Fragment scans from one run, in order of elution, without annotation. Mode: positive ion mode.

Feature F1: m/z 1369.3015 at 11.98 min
M/Z	I
541.1195	999
542.1209	499
543.1198	358
359.0512	356
615.1310	253
1300.3292	245
467.1014	230
1301.3060	226
1299.3403	211
433.0772	185
803.1735	173
1302.3093	173
360.0564	159
804.1595	157
469.0963	129
616.1416	115
1303.2631	98
1303.3425	98
544.1193	97
805.1639	95
285.0295	91
1304.3195	89
544.0873	84
617.1349	84
226.9542	81
616.1089	76
361.0387	73
541.0251	70

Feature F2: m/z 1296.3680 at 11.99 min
M/Z	I
355.0655	999
371.0987	850
429.0856	417
356.0703	353
299.0592	347
372.0987	340
359.0276	308
445.1186	267
357.0628	251
373.0938	246
430.0846	231
503.1028	212
446.1217	152
431.0821	150
447.1093	133
239.0916	128
371.0472	117
223.0630	114
297.0783	104
361.0292	86
504.1055	86
415.0367	84
360.0317	84
299.0125	80
358.9879	77
300.0646	74
285.0118	72
374.0685	67

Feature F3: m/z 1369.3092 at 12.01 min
M/Z	I
541.1200	999
542.1171	643
543.1216	448
359.0542	354
467.1022	309
615.1370	305
1300.3303	274
1301.3322	253
803.1655	231
1302.3196	215
616.1329	176
1299.3069	175
804.1769	160
468.1008	145
805.1758	140
544.1164	119
433.0721	115
469.0994	109
1304.3311	107
1303.3273	107
805.1353	93
617.1273	92
618.1337	88
1323.3036	88
1321.3125	86
729.1440	72
285.0319	71
877.1902	70

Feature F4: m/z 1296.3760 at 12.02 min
M/Z	I
371.0992	999
355.0649	964
429.0872	530
372.1008	401
299.0598	389
356.0714	358
359.0287	318
445.1180	262
373.0815	251
223.0613	184
357.0636	162
446.1204	160
447.1170	156
430.0811	142
239.0932	138
431.0779	130
503.1030	117
167.0557	112
374.0742	105
297.0802	95
300.0603	92
225.0422	83
504.1078	81
360.0237	77
298.0817	76
285.0107	70
358.0665	67
519.1192	65

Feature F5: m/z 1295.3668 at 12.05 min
M/Z	I
371.0999	999
355.0666	919
429.0851	665
299.0593	450
445.1095	383
372.0984	347
356.0690	340
359.0259	334
430.0830	279
357.0664	256
373.0820	249
239.0955	229
431.0780	196
446.1231	193
447.1150	130
297.0818	129
503.1078	128
361.0225	116
505.0976	114
223.0638	101
374.0824	100
300.0561	96
285.0107	88
295.1036	86
504.0880	80
519.1275	66
167.0525	63
301.0527	62

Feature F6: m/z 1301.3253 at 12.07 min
M/Z	I
1301.3265	999
1299.3262	754
355.0742	55
357.0723	41
372.1032	30
429.0848	28
430.0903	26
299.0578	26
356.0672	26
371.0968	26
373.0908	24
431.0876	23
1299.0310	23
445.1155	18
359.0196	18
375.0876	15
374.0831	14
239.0959	13
447.1139	13
1298.9592	13
360.0339	12
448.1064	11
374.1110	11
223.0685	11
358.0637	10
361.0329	10
297.0856	10
240.0974	10

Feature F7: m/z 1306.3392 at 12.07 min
M/Z	I
1303.3212	999
1302.3251	884
1304.3246	769
1301.3330	413
1303.1454	115
1302.1559	95
1302.0425	76
226.9511	71
1304.0441	47
1301.1273	41
1301.9314	34
1303.0459	31
430.8960	28
1302.9019	22
692.9874	21
355.0757	21
1036.9386	20
1303.8551	19
1301.0219	19
558.8345	18
1302.7863	18

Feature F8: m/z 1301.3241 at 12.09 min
M/Z	I
1301.3285	999
1299.3284	696
355.0695	41
371.0982	37
356.0696	24
357.0623	23
430.0875	23
372.0994	22
447.1063	21
1299.0464	21
373.1024	20
429.0831	18
299.0574	16
431.0913	15
1298.9662	15
361.0186	13
375.0856	13
358.0761	12
374.0940	11
359.0278	11
301.0557	10
446.1243	10
359.0567	10
362.9202	9
760.8596	8
359.0009	8
1298.8071	8
358.0454	7

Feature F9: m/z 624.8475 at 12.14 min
M/Z	I
622.0288	999
226.9516	306
158.9628	229
623.0321	210
200.9479	186
540.0105	161
477.9938	142
216.9158	117
539.9783	91
558.0098	82
393.9639	75
475.9980	73
455.9871	68
478.9769	64
621.9098	57
433.9777	52
226.9135	48
415.9745	48
351.9684	47
391.9674	45
284.2832	44
105.9935	44
331.9444	44
540.9990	41
218.9203	41
383.1489	38
621.8217	38
269.9319	38

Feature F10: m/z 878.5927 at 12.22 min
M/Z	I
146.9824	999
810.6003	858
200.9528	591
336.9277	558
226.9515	552
751.5308	431
811.6042	424
404.9128	290
627.5043	286
628.5401	245
752.5312	212
605.5554	206
606.5526	139
812.6250	134
216.9191	133
362.9273	133
158.9669	122
472.9067	120
540.8779	107
812.5439	105
430.9079	90
753.5295	83
472.8742	73
164.9921	68
514.9034	64
808.4975	64
268.9349	61
420.8854	61

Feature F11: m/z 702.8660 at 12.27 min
M/Z	I
226.9512	999
158.9652	212
362.9240	107
430.9098	54
184.0740	44
227.9554	41
294.9380	25
200.9529	23
228.9556	13
498.9042	11
566.8875	11

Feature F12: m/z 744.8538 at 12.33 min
M/Z	I
200.9524	999
184.0742	213
336.9268	202
226.9492	104
184.0505	102
404.9215	97
200.9158	88
268.9365	61
146.9806	52
158.9653	41
362.9233	39
294.9504	38
378.9156	38
603.5229	38
202.0420	32
472.8956	30

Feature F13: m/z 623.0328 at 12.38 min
M/Z	I
623.0328	999
540.0029	844
558.0164	421
477.9865	391
393.9703	307
475.9864	211
455.9927	208
415.9675	155
289.9347	143
541.0051	130
351.9613	108
457.9746	97
413.9704	94
333.9523	85
309.9486	78
353.9640	78
290.9308	76
331.9593	76
455.9281	76
373.9450	75
539.8975	73
287.9500	72
476.9714	56
395.9785	53
478.9925	52
247.9342	52
292.9330	52
411.9855	51

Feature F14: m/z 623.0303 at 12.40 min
M/Z	I
540.0023	999
623.0328	955
477.9876	405
558.0161	396
475.9951	283
455.9848	193
393.9637	162
351.9620	147
541.0103	147
415.9695	126
269.9391	124
413.9767	123
289.9422	109
331.9482	100
311.9465	99
290.9276	90
353.9610	74
267.9401	74
457.9836	71
125.9931	66
395.9696	64
329.9604	63
411.9688	61
478.9864	61
291.9353	59
247.9294	56
287.9341	52
352.9517	51

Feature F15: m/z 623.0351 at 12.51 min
M/Z	I
623.0326	999
540.0059	901
477.9869	414
558.0142	271
393.9730	226
475.9929	217
455.9851	202
415.9753	164
541.0109	135
351.9594	119
331.9517	91
413.9779	86
457.9796	74
289.9460	70
395.9669	62
559.0222	54
353.9590	52
478.9990	52
373.9639	47
291.9440	47
456.9993	47
414.9645	46
269.9392	45
290.9279	40
411.9832	39
245.9388	38
329.9633	37
371.9718	37

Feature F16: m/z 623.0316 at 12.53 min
M/Z	I
540.0058	999
623.0330	938
477.9896	355
558.0156	283
393.9675	274
475.9926	254
455.9884	187
541.0107	147
331.9513	128
413.9796	124
415.9700	110
289.9435	108
333.9475	92
351.9601	81
478.9877	81
353.9566	76
457.9828	73
373.9652	70
395.9681	68
559.0224	64
290.9252	61
291.9383	57
311.9465	54
204.9763	52
269.9340	51
287.9434	49
247.9365	49
329.9536	46

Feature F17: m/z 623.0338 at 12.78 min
M/Z	I
540.0060	999
623.0309	915
477.9860	381
558.0169	327
475.9940	266
393.9680	245
455.9868	196
413.9794	146
415.9724	142
541.0081	124
331.9525	107
351.9611	88
457.9814	80
289.9439	78
478.9871	73
353.9536	63
333.9508	63
125.9925	62
395.9559	56
287.9514	54
559.0258	49
329.9568	45
290.9284	44
292.9209	44
309.9578	43
391.9744	43
373.9651	42
349.9655	41

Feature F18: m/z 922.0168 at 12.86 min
M/Z	I
922.0138	999
301.1342	177
677.9622	47
299.0785	45
649.7493	42
565.9924	41

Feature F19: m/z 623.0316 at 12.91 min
M/Z	I
540.0076	999
623.0319	826
477.9904	376
558.0154	285
475.9934	238
393.9697	231
455.9891	199
413.9749	148
415.9739	144
541.0069	127
331.9526	116
351.9612	96
289.9439	87
457.9822	69
395.9688	61
478.9851	57
333.9494	55
125.9932	55
329.9585	53
291.9375	48
354.9420	46
269.9357	43
373.9675	42
290.9262	40
287.9443	40
391.9747	40
311.9426	37
559.0223	37

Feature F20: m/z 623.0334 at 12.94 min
M/Z	I
540.0051	999
623.0323	997
477.9890	468
558.0182	367
393.9698	268
475.9940	244
455.9859	230
413.9791	175
415.9695	152
331.9531	141
541.0070	110
289.9390	77
351.9580	75
478.9844	70
353.9549	60
125.9921	59
290.9229	58
395.9612	56
333.9435	55
274.9365	53
269.9401	53
457.9779	52
373.9625	49
329.9609	46
311.9521	46
245.9376	43
559.0245	42
247.9330	41

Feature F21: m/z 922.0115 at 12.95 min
M/Z	I
921.9990	999
301.1308	120
301.0845	67
349.2064	56
644.0148	54
622.0283	51

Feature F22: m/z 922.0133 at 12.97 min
M/Z	I
922.0128	999
301.1386	97
565.9681	67
135.0034	63
622.0281	59
677.9274	56
644.0051	46
552.8069	45

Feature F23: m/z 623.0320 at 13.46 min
M/Z	I
540.0047	999
623.0330	895
477.9893	395
558.0171	318
475.9942	229
455.9890	220
393.9695	193
331.9529	146
413.9738	143
415.9717	140
541.0086	119
289.9427	108
351.9599	81
457.9826	76
353.9543	59
333.9493	55
373.9681	55
395.9618	52
269.9387	52
478.9817	50
559.0185	49
287.9476	44
311.9507	43
371.9698	40
245.9389	40
290.9246	39
291.9357	39
125.9910	38

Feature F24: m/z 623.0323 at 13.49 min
M/Z	I
540.0064	999
623.0328	854
558.0184	425
477.9911	418
393.9714	230
475.9961	226
455.9875	190
413.9795	176
415.9736	170
541.0079	132
331.9494	120
351.9565	104
395.9685	70
457.9871	70
289.9412	69
291.9409	55
329.9574	54
353.9576	52
333.9461	50
125.9908	48
559.0126	46
290.9317	45
373.9635	44
391.9769	42
478.9871	41
248.9827	39
245.9377	39
287.9466	38

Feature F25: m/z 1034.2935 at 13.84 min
M/Z	I
413.2576	999
414.2642	352
454.2792	122
413.1637	103
301.1257	82
415.2650	73
189.0231	62
622.0250	62
414.2172	56
337.2033	55
177.0603	54

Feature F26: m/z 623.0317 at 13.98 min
M/Z	I
540.0071	999
623.0320	933
477.9879	372
558.0149	338
475.9940	269
393.9696	234
455.9846	207
331.9551	149
413.9749	142
541.0093	129
415.9707	126
351.9601	87
457.9804	80
289.9360	67
287.9479	61
478.9846	57
290.9236	53
559.0173	49
329.9576	46
291.9368	44
353.9568	43
245.9370	43
333.9492	43
204.9744	43
125.9925	41
414.9634	37
373.9650	35
602.0239	34

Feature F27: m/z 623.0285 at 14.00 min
M/Z	I
540.0021	999
623.0280	803
477.9865	399
558.0131	355
393.9684	247
475.9884	227
455.9841	214
413.9744	153
415.9724	150
541.0054	145
331.9478	125
351.9569	105
457.9785	84
289.9423	74
287.9496	62
274.9323	55
395.9622	54
373.9623	48
333.9436	48
329.9546	47
291.9407	47
478.9804	45
559.0179	44
290.9254	41
269.9361	38
353.9519	38
245.9356	37
391.9620	37

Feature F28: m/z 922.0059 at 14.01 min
M/Z	I
921.9966	999
789.9816	61
677.9963	50
622.0082	31
641.8272	31
244.9263	29

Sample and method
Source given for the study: animalia
MS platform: maXis
Preparation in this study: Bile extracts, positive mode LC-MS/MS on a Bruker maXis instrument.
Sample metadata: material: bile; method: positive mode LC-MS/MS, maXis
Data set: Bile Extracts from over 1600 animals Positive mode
